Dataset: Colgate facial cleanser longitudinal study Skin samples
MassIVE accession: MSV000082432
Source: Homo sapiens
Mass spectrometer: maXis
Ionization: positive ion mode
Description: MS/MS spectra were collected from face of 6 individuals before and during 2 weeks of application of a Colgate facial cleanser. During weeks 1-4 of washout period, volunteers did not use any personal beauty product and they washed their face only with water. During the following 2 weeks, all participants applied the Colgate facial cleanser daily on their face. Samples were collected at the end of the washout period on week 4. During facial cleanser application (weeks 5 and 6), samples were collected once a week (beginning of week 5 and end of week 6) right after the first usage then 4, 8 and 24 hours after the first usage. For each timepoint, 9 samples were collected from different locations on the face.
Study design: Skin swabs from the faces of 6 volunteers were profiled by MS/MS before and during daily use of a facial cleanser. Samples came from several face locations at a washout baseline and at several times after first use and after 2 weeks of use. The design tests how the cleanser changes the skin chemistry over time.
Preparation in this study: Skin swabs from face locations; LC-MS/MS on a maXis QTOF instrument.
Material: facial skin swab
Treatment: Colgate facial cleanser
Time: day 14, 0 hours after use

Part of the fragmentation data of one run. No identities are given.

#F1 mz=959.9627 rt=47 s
959.9660 100
957.9922 45
310.9885 29
249.0594 19
227.0770 17
489.9397 16
677.9773 16
540.9328 15
355.9158 13
468.9208 11

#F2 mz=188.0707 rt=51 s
188.0737 100
181.9560 14
145.9270 14
146.0597 12
142.9905 8
144.0775 6

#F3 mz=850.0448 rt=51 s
808.0065 100
850.0507 42
675.9818 22
809.0038 19
543.9554 17
695.9756 8
431.9508 8
655.9622 8
810.0060 5
248.9243 5

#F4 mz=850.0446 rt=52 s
808.0013 100
850.0526 36
808.9951 21
675.9809 16
563.9738 12
810.0050 10
299.9315 10
543.9639 7
451.9609 7
248.9113 6

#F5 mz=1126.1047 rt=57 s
205.0980 100
188.0719 51
922.0145 49
206.1001 10
520.9423 4
189.0660 3
205.0589 3
869.8265 3
677.7918 3
923.0372 3

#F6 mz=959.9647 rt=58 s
957.9844 100
959.9647 38
958.0452 29
418.9559 21
470.4831 20
700.1937 19
678.9512 16
250.9079 15
480.9855 15
424.9819 15

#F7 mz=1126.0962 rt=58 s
205.0956 100
188.0677 52
922.0005 48
189.0744 13
206.0970 12
790.0004 7
207.1010 6
923.0010 6
924.0022 5
170.0640 4

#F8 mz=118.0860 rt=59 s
118.0867 100

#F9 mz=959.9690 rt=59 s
957.9826 100
478.7560 30
311.1921 29
464.6823 26
825.9684 24
351.2511 23
292.9432 22
298.9152 21
709.4119 21
693.9306 19

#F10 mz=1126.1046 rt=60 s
205.0980 100
188.0719 34
922.0084 24
206.1023 11
207.0635 6
922.9949 4
189.0733 4
524.9828 3
677.9827 3
789.9744 3

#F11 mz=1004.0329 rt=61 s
943.9959 100
84.9104 12
293.1757 10
945.0046 9
838.7203 8
922.0168 7
542.5789 6
500.9109 6
249.0598 5
670.9760 5

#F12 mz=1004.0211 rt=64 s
943.9910 100
944.9960 51
183.1017 11
437.9391 11
549.4048 11
919.4852 11
267.0609 10
537.9449 10
751.5085 10
873.3027 8

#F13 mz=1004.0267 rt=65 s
943.9869 100
944.9963 36
945.9996 8
439.0800 8
331.2146 6
574.6812 5
492.3269 5
84.9078 5
717.9803 5
845.9053 5

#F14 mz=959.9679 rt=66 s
957.9941 100
959.9624 60
357.9083 18
400.8197 16
490.9009 15
413.0513 15
582.9081 13
239.0970 13
465.9431 13
447.9281 12

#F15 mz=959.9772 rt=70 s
957.9949 100
353.9429 27
403.9387 22
339.2625 21
829.3654 21
240.0138 19
191.9629 18
902.0204 17
620.0624 16
596.8254 15

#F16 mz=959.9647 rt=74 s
957.9858 100
959.9691 75
560.9631 20
601.9479 18
880.2621 17
737.9418 16
940.9974 15
449.8268 13
579.9308 11
825.9754 11

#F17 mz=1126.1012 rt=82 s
205.0973 100
188.0695 55
922.0064 34
206.1004 14
923.0100 7
189.0726 6
207.0988 4
535.6388 2
134.0904 2
586.9675 2

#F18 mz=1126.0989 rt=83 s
205.0960 100
188.0712 42
922.0125 26
206.1027 9
922.9998 9
189.0743 8
789.9955 5
677.9780 3
565.9861 2
321.9335 2

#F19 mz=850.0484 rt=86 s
808.0007 100
850.0435 39
808.9907 14
675.9876 12
348.9760 10
655.9910 8
563.9757 7
227.9273 5
359.9457 5
695.9859 5

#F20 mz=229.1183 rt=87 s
229.1152 100
183.1108 59
116.0721 33
184.1155 27
115.9750 19
149.0594 19
181.9415 17
211.1062 14
199.0755 12
185.0484 10

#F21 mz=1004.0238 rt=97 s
943.9897 100
945.0060 31
922.0316 11
293.1763 11
83.0186 8
565.9401 6
628.4719 6
502.1633 5
499.1049 5
730.6096 5

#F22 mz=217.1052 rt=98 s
183.0973 100
174.9587 49
153.1928 30

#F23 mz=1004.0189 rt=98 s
943.9922 100
944.9929 37
437.8202 13
265.1903 11
735.4210 10
225.1107 8
297.1692 6
790.9941 6
937.8138 6
853.1821 6

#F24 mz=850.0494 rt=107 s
807.9985 100
850.0436 34
808.9991 16
675.9823 14
655.9741 7
676.9857 7
451.9526 7
245.9382 5
583.9720 5
563.9476 5

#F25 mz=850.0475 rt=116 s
808.0012 100
850.0518 67
809.0056 20
655.9716 9
675.9786 9
451.9479 8
583.9649 6
695.9848 6
348.9748 6
471.9594 5

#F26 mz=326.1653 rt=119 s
280.1639 100
281.1712 43
140.9570 27
116.0688 26
95.0593 24
313.2014 24
265.1493 23
254.1575 20
266.2100 20
283.2661 19

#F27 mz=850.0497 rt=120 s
808.0010 100
850.0518 54
808.9996 10
675.9787 9
248.9205 5
319.9373 4
411.9428 4
451.9664 3
655.9705 3
694.0200 3

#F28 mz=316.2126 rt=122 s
216.1219 100
149.0459 35
156.0664 24
217.1227 24
151.1454 23
176.0894 19
147.0460 18
237.1107 16
297.1797 14
106.0490 11

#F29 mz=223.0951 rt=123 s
223.0925 100
167.9709 19
116.0678 16
97.9941 15
136.0769 14
163.0604 14
183.0779 12
200.0001 12
181.9161 7
103.1007 5

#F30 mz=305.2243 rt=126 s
305.2230 100
137.0633 26
188.0659 12
263.1863 12
137.0432 9
246.0429 9

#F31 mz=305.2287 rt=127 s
305.2266 100
257.9598 14
270.1255 11
138.0709 10
263.0833 10
107.0677 10
262.1693 10
303.1392 9
205.0960 9
113.1047 8

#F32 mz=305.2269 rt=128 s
305.2268 100
137.0611 16
138.0594 7
235.0479 6
149.0928 6
285.1043 6
263.1192 5
263.1600 5
234.1515 5
185.0531 4

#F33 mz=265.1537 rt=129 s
121.0869 100
120.0795 59
249.1100 58
169.1266 46
166.0946 40
247.0437 35
180.9743 33
204.0836 32
205.0854 31
208.0310 30

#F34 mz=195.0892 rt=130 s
195.0894 100
110.0680 15
153.0884 12
171.0416 10
138.0660 8

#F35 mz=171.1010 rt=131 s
171.0997 100
83.0820 5

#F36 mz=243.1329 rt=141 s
243.1368 100
197.1294 57
225.1195 26
207.1383 24
86.1054 22
225.1441 19
197.1738 18
169.1188 17
83.0884 17
115.0764 16

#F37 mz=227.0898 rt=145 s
227.0898 100
154.1295 27
173.1298 25
120.0824 24
191.1859 21
198.1260 21
181.1190 13

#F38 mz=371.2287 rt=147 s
371.2315 100
133.0888 44
283.1812 43
239.1532 29
221.1366 20
177.1096 19
285.1682 19
349.2285 19
160.0864 16
369.1686 15

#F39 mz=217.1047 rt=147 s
217.1032 100
101.0565 18
179.1012 14
188.9733 8
148.0170 5

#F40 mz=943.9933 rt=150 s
943.9921 100
483.1838 25
941.4020 7
304.1480 5
399.1617 5
750.8842 5
605.2326 5
439.0369 5
332.1573 4
572.2081 4

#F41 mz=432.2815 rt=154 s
415.2501 100
432.2864 68
133.0852 37
304.0993 26
302.1026 26
170.0865 22
430.2375 21
318.1611 19
240.1572 18
238.1547 18

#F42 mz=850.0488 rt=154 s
808.0071 100
850.0588 43
809.0060 27
675.9791 22
319.9351 9
543.9611 7
431.9388 7
655.9873 5
788.0240 5
563.9712 5

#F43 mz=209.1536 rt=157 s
209.1548 100
83.0254 31
109.0996 28
120.0771 27
86.0951 26
149.1356 26
99.0817 25
191.1477 25
125.1299 23
175.0977 20

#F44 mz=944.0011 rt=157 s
943.9901 100
283.9762 9
921.9850 9
337.1655 8
275.9856 8
397.2289 8
302.0902 8
284.1237 8
361.2222 7
413.9175 7

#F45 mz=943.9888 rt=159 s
943.9930 100
173.0791 11
289.1707 10
317.1158 8
494.1216 8
195.1144 7
283.1624 7
507.9138 7
637.1388 7
366.2015 6

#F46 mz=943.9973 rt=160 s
943.9988 100
335.1288 10
533.1094 9
589.2134 9
249.1001 8
579.9288 7
291.0755 7
177.0199 6
575.2229 6
605.2197 6

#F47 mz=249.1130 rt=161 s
249.1147 100
217.0821 11
157.0647 9
188.0818 8
161.1002 7
173.0681 6
207.0593 5
171.0361 5
193.1222 5
231.1079 4

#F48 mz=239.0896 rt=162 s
239.0893 100
233.0688 21
192.0600 20
219.2225 20
159.0772 18
129.0880 14
222.1153 14
97.1014 14
193.1224 14
167.1397 13

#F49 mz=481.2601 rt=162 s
481.2662 100
199.0632 15
249.1199 13
379.1919 12
230.1024 12
253.1305 11
447.2496 11
181.0497 10
345.2261 10
235.0445 9

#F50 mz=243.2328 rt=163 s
243.2356 100
183.0635 34
183.1787 28
183.0959 27
180.1864 23
225.1499 20
191.0487 20
127.0840 16
143.0746 15
85.0283 14

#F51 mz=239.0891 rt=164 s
239.0891 100
192.0957 19
97.0998 18
83.0717 17
83.0854 17
220.1076 17
154.0948 15
205.1880 14
171.0604 12
76.0540 12

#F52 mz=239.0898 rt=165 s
239.0878 100
192.1032 41
120.0837 17
166.0915 14
221.1139 11
219.1038 10
123.1147 10

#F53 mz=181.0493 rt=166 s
181.0529 100
163.1388 22
165.0923 19
157.9675 16
95.0853 14
139.9611 13
131.9742 10
96.1051 5

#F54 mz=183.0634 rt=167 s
183.0625 100
159.9700 48
164.0827 25
131.9788 20
177.9799 14
83.9499 13
165.1301 13

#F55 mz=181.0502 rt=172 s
181.0528 100
158.9668 17
159.9669 17
172.0651 13
119.0620 11
153.0558 5

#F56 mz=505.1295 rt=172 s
505.1328 100
183.1501 10
281.0985 10
184.0750 9
365.3451 9
224.0016 8
443.1711 8
181.0506 8
237.1139 8
278.1275 7

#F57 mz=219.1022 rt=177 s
219.0986 100
113.9604 35
131.9749 31
174.0742 23
147.9821 22
159.9764 20
175.0752 5

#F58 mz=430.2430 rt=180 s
430.2459 100
216.1236 53
242.1378 17
159.0667 16
301.0846 10
215.1107 9
231.0786 9
186.0845 8
377.2154 7
299.0583 7

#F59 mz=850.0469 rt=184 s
808.0071 100
850.0462 34
809.0053 27
543.9656 7
675.9993 7
655.9758 7
563.9717 6
675.9794 6
451.9622 5
318.9221 4

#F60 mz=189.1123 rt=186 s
189.1137 100
171.1031 27
125.0985 18
97.0971 12
172.1059 7
173.0858 5
153.0921 4
135.0789 4
160.0542 2
125.9886 2
